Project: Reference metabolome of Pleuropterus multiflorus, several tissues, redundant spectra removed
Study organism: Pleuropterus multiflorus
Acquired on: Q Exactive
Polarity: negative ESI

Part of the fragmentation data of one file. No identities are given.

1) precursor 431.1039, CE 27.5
# Abundant
88.988
# Low abundance
60.993

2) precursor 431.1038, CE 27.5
# Abundant
88.988
# Low abundance
60.993

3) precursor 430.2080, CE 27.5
# Abundant
88.988,164.072
# Less abundant
147.045
# Low abundance
60.993,72.009,96.960

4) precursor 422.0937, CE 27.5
# Abundant
196.038,197.045,359.098
# Less abundant
61.988
# Low abundance
59.014,151.040,168.006,179.035,198.049,360.100

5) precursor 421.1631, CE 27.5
# Abundant
59.014,421.163
# Less abundant
52.910,89.100,96.960,101.025,110.023,125.024,345.017,357.220,358.323,414.160

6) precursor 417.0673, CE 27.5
# Abundant
61.988,182.022,183.030,345.082
# Low abundance
96.960,135.045,137.024,141.019,153.019,165.019,181.014,346.085

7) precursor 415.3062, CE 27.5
# Abundant
59.014

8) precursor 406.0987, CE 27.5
# Abundant
61.988
# Low abundance
88.988

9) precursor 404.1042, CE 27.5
# Abundant
61.988

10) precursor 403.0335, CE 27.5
# Abundant
96.960
# Less abundant
78.959,96.970,305.066
# Low abundance
61.988,125.024,137.024,153.019,161.024,179.035

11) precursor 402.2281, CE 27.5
# Abundant
61.988
# Low abundance
163.113

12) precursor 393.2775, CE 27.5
# Abundant
61.988,316.763,341.393,373.794
